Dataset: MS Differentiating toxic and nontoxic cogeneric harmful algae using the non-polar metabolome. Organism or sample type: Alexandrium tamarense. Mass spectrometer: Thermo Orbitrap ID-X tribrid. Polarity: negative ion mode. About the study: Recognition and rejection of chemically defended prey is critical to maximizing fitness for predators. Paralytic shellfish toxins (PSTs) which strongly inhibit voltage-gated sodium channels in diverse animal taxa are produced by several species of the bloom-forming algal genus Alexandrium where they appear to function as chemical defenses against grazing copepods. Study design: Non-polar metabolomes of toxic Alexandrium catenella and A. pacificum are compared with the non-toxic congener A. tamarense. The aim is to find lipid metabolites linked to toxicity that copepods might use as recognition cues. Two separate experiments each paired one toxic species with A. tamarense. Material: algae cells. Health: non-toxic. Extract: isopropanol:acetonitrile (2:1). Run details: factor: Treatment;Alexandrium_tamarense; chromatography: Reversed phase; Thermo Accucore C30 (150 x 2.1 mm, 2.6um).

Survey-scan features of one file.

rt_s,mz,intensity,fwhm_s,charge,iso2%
326,170.833,1.9e5,7,-,-
326,168.836,1.5e5,7,-,-
326,702.495,1.5e5,7,1,-
327,869.561,5.5e5,6,1,16
327,1013.514,1.9e5,6,1,-
327,1892.071,3.2e5,8,1,-
327,999.534,3.1e5,6,1,24
327,691.599,2.9e5,6,1,-
327,826.501,2.3e5,5,-,-
327,1839.065,2.0e5,4,1,-
327,993.511,1.7e5,6,-,-
327,1305.900,1.4e5,4,1,-
327,1042.584,1.3e5,4,-,-
327,975.534,1.2e5,7,-,-
327,547.022,1.0e5,18,-,-
328,986.540,3.2e5,9,1,-
328,467.284,2.1e5,6,-,-
328,1082.773,1.2e5,5,-,-
328,1097.517,1.1e5,5,-,-
328,1235.894,1.0e5,2,-,-
329,711.521,2.0e5,3,-,-
329,1289.905,1.9e5,3,1,-
329,1051.527,1.6e5,9,-,-
329,1081.741,1.1e5,4,-,-
329,1041.582,1.1e5,7,-,-
329,703.489,9.9e4,5,-,-
329,825.498,3.4e5,6,-,-
329,701.492,3.1e5,4,-,-
329,1059.494,2.3e5,8,1,-
329,159.975,2.2e5,10,-,-
329,1876.039,2.0e5,4,1,-
329,1618.037,1.9e5,3,1,61
329,1763.100,1.7e5,3,1,-
329,1380.022,1.2e5,3,1,-
329,957.516,1.1e5,3,1,-
329,1593.024,9.8e4,4,-,-
330,1273.874,2.9e5,3,1,42
330,1011.571,1.7e5,6,1,-
330,981.522,1.5e5,7,1,-
330,597.017,1.1e5,18,-,-
330,823.515,3.7e5,6,1,-
330,754.531,3.3e5,4,-,-
330,633.557,3.2e5,4,1,-
330,1131.604,2.6e5,4,1,40
330,954.515,2.5e5,4,-,-
330,827.539,2.4e5,4,1,26
330,822.519,1.1e5,4,-,-
330,785.603,1.1e5,4,-,-
330,583.038,1.0e5,17,-,-
331,1019.501,2.6e5,4,1,35
331,293.176,2.4e5,12,-,-
331,837.568,2.4e5,5,1,-
331,881.575,2.2e5,5,1,26
331,423.007,1.5e5,17,-,-
331,419.032,1.1e5,25,-,-
332,952.548,1.7e5,9,-,-
332,259.002,1.6e5,17,-,-
332,212.911,1.5e5,6,-,-
332,273.017,9.8e4,18,-,-
334,323.013,1.6e5,17,-,-
334,473.005,1.0e5,22,-,-
334,355.019,1.8e5,16,-,-
334,250.995,1.1e5,9,-,-
334,387.026,1.1e5,16,-,-
334,204.989,1.1e5,20,-,-
334,242.987,1.0e5,14,-,-
335,299.099,3.5e5,11,-,-
335,884.564,2.1e5,4,1,-
335,345.104,2.0e5,10,-,-
335,405.017,1.8e5,19,-,-
335,1035.532,1.6e5,4,1,-
335,437.023,1.2e5,19,-,-
335,341.145,1.2e5,12,-,-
335,799.582,1.1e5,3,-,-
335,351.008,1.0e5,7,-,-
335,969.551,4.9e5,3,1,-
335,970.546,2.2e5,3,-,-
335,696.471,1.9e5,3,-,-
335,1009.555,1.6e5,5,1,-
335,759.488,1.6e5,4,-,-
336,691.500,5.1e5,4,1,-
336,628.484,3.8e5,4,1,-
336,745.610,2.7e5,4,1,-
336,789.565,2.5e5,4,1,-
336,1153.942,2.4e5,3,1,-
336,248.961,2.0e5,7,-,-
336,645.495,1.8e5,4,1,-
336,787.594,1.7e5,3,1,-
336,226.995,1.5e5,7,-,-
336,972.568,1.3e5,2,-,-
336,218.989,1.3e5,11,-,-
336,403.001,1.2e5,9,-,-
336,593.082,1.2e5,7,-,-
336,677.478,1.1e5,3,-,-
336,501.036,1.0e5,10,-,-
336,555.007,1.0e5,17,-,-
336,180.989,1.0e5,13,-,-
336,241.011,9.9e4,16,-,-
336,308.998,1.6e5,18,-,-
336,368.999,1.0e5,15,-,-
337,1088.664,2.6e5,8,1,-
337,1018.513,2.2e5,4,1,-
337,469.030,1.3e5,16,-,-
337,337.029,1.0e5,19,-,-
337,610.541,1.4e5,6,-,-
337,455.014,1.4e5,15,-,-
337,451.039,1.1e5,16,-,-
338,291.008,1.6e5,17,-,-
339,942.661,4.6e5,7,1,33
340,1121.695,3.6e5,6,1,34
341,1006.003,5.0e5,4,1,22
341,682.563,5.0e5,6,1,11
341,847.538,1.4e5,4,1,-
341,1928.367,1.2e5,6,1,-
341,654.500,2.7e5,4,-,-
341,759.626,1.2e5,3,1,-
341,1010.648,1.0e5,7,1,-
342,830.592,4.6e5,4,1,16
342,751.584,1.1e5,3,-,-
342,515.472,6.3e5,3,1,25
342,639.477,6.1e5,3,1,-
342,1464.043,5.6e5,5,1,83
342,1247.310,5.3e5,3,1,93
342,595.541,2.7e5,3,1,-
342,590.408,2.0e5,3,1,47
342,542.492,1.8e5,3,-,-
343,565.405,4.1e5,3,1,-
343,591.404,3.5e5,4,1,-
343,845.588,3.0e5,3,1,-
343,767.571,2.4e5,2,-,-
343,564.408,1.9e5,3,-,-
343,723.484,1.7e5,4,-,-
343,547.399,1.4e5,4,-,-
344,891.578,3.1e5,2,-,-
344,1891.232,1.9e5,4,1,108
344,848.348,3.6e5,4,1,-
344,1832.050,3.1e5,5,1,-
344,521.400,1.2e5,4,-,-
345,1000.529,5.3e5,7,1,22
345,1080.557,1.5e5,6,1,-
345,1091.708,1.2e5,3,-,-
345,1672.912,9.8e4,5,-,-
345,989.550,2.3e5,7,-,-
345,1055.532,1.9e5,9,-,-
345,1038.546,1.5e5,8,1,-
345,1121.520,1.3e5,8,-,-
345,1066.544,1.2e5,7,-,-
346,1095.523,2.8e5,6,-,-
346,1673.917,1.9e5,3,-,-
346,1836.056,1.3e5,3,-,-
346,1084.536,1.1e5,9,-,-
346,628.552,3.5e5,6,1,-
346,1083.465,1.9e5,6,1,-
346,200.859,1.8e5,7,-,-
346,895.514,1.8e5,5,-,-
346,974.819,1.5e5,5,-,-
346,1910.058,1.4e5,2,-,-
346,1147.546,1.4e5,6,1,-
346,992.375,1.4e5,4,-,-
346,975.808,1.4e5,6,-,-
346,966.807,9.8e4,6,-,-
347,173.436,3.4e5,5,-,-
347,1027.530,3.1e5,5,1,-
347,1896.084,3.0e5,6,1,90
347,1058.507,1.9e5,6,-,-
347,742.530,1.7e5,7,-,-
347,1133.530,1.7e5,7,-,-
347,977.514,1.3e5,6,-,-
347,1319.916,1.2e5,4,1,-
347,1567.096,9.9e4,4,-,-
347,1990.072,2.5e5,3,1,97
347,1071.520,2.2e5,6,1,-
347,1115.509,1.6e5,5,1,-
347,982.529,1.3e5,9,-,-
347,1116.543,1.3e5,7,-,-
347,1968.074,1.3e5,5,-,-
348,969.525,3.2e5,5,-,-
348,173.435,2.5e5,11,-,-
348,1908.060,1.5e5,7,1,92
348,1197.543,1.3e5,6,1,-
348,1187.503,1.2e5,12,-,-
349,805.580,4.3e5,7,-,-
349,1096.526,2.6e5,6,-,-
349,1179.554,2.0e5,6,-,-
349,1115.540,1.7e5,7,-,-
349,1057.504,1.7e5,7,-,-
349,1083.534,1.5e5,7,-,-
349,826.608,1.4e5,4,-,-
349,1503.074,1.2e5,4,-,-
349,1028.606,1.0e5,4,-,-
350,1549.084,6.3e5,4,1,83
350,1054.529,5.9e5,8,-,-
350,1041.498,1.5e5,6,-,-
350,989.712,1.5e5,3,-,-
350,1134.534,1.5e5,7,-,-
350,1232.721,1.3e5,7,-,-
350,988.709,1.3e5,5,-,-
350,1016.569,1.1e5,7,-,-
350,1119.515,4.4e5,9,1,-
350,1188.506,1.2e5,6,-,-
